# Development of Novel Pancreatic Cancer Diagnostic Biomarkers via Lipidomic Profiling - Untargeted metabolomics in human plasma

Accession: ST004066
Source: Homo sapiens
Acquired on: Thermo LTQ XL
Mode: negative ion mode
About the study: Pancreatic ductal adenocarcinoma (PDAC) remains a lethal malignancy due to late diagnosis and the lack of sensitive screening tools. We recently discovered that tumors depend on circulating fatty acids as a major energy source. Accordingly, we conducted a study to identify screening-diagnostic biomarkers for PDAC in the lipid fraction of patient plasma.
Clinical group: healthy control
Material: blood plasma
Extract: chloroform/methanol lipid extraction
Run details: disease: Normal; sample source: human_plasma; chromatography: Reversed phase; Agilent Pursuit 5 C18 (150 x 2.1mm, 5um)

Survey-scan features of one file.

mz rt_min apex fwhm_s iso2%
735.578 4.44 8.0e4 8 -
509.328 4.44 7.3e4 4 -
745.606 4.44 7.2e4 8 -
463.206 4.44 6.3e4 4 -
669.575 4.46 7.0e4 7 -
316.946 4.51 1.6e5 5 -
303.232 4.51 1.3e5 4 -
533.291 4.51 8.3e4 2 -
465.302 4.52 1.7e6 5 5
349.261 4.52 7.6e5 3 31
248.959 4.52 3.2e5 18 -
180.972 4.52 3.0e5 18 -
493.370 4.52 1.7e5 5 -
359.290 4.53 3.2e5 4 -
396.216 4.53 9.6e4 4 -
279.232 4.55 4.4e5 4 -
299.258 4.55 1.3e5 3 -
445.330 4.55 6.6e4 2 -
568.359 4.56 8.4e5 6 -
363.208 4.56 1.8e5 2 -
389.207 4.56 1.3e5 4 -
636.346 4.56 7.0e4 8 -
480.307 4.57 2.4e5 4 -
329.247 4.58 1.6e5 3 -
558.331 4.60 6.5e4 5 -
162.982 4.65 3.5e4 9 -
479.318 4.67 6.1e4 7 -
102.957 4.68 7.7e4 8 -
91.004 4.68 5.2e4 10 -
507.385 4.68 3.7e4 6 -
157.011 4.68 3.5e4 7 -
299.258 4.73 1.4e5 5 -
238.931 4.73 5.7e4 6 -
306.918 4.73 4.1e4 5 -
130.944 4.73 3.4e4 5 -
363.277 4.76 1.3e5 3 -
580.336 4.77 6.0e4 3 -
464.312 4.77 4.8e4 3 -
248.959 4.78 6.2e5 13 -
373.305 4.78 8.8e4 3 -
297.242 4.78 6.3e4 3 -
316.947 4.79 3.6e5 13 -
384.934 4.79 1.5e5 13 -
493.333 4.79 1.4e5 5 -
255.232 4.79 9.9e4 4 -
365.207 4.79 7.7e4 4 -
521.401 4.79 6.6e4 5 -
343.993 4.79 6.3e4 20 -
452.921 4.79 5.4e4 10 -
180.973 4.80 4.9e5 13 -
327.289 4.80 1.2e5 7 -
174.956 4.80 4.3e4 8 -
112.985 4.86 1.5e6 13 -
281.247 4.87 4.0e5 5 -
327.253 4.87 6.6e4 3 -
391.223 4.87 6.0e4 5 -
139.007 4.89 3.9e4 6 -
113.989 4.89 3.3e4 6 -
397.367 4.90 6.4e4 3 -
393.276 4.91 1.3e5 9 -
344.279 4.91 7.1e4 5 -
336.247 4.91 4.0e4 3 -
100.933 4.91 3.4e4 8 -
334.250 4.93 1.4e5 4 -
394.272 4.94 5.6e4 3 -
306.918 4.97 4.7e4 5 -
238.931 4.98 6.5e4 13 -
377.292 5.02 5.3e5 5 34
387.321 5.03 2.7e5 6 -
299.233 5.03 6.8e4 3 -
404.311 5.03 5.8e4 4 -
346.175 5.04 1.2e6 5 -
564.341 5.04 6.6e5 5 -
102.957 5.04 1.0e5 13 -
857.513 5.08 8.7e4 5 -
833.514 5.11 1.1e5 6 -
91.004 5.16 4.2e4 14 -
859.531 5.17 2.5e4 6 -
104.954 5.21 2.2e4 7 -
430.351 5.23 3.7e4 3 -
129.975 5.23 2.8e4 9 -
154.974 5.23 2.7e4 12 -
170.944 5.23 2.5e4 9 -
157.011 5.24 4.2e4 10 -
491.339 5.27 6.0e4 3 -
306.918 5.28 2.8e4 11 -
283.263 5.35 1.7e5 5 -
393.239 5.36 8.8e4 6 -
835.529 5.36 8.1e4 6 -
909.544 5.36 5.5e4 6 -
370.277 5.36 5.3e4 5 -
367.239 5.38 2.0e5 4 -
372.302 5.38 6.8e4 4 -
353.304 5.38 5.6e4 3 -
343.993 5.39 8.1e4 24 -
293.174 5.39 5.5e4 15 -
162.982 5.40 5.4e4 51 -
139.007 5.41 6.6e4 15 -
282.969 5.41 5.6e4 6 -
158.975 5.41 4.6e4 11 -
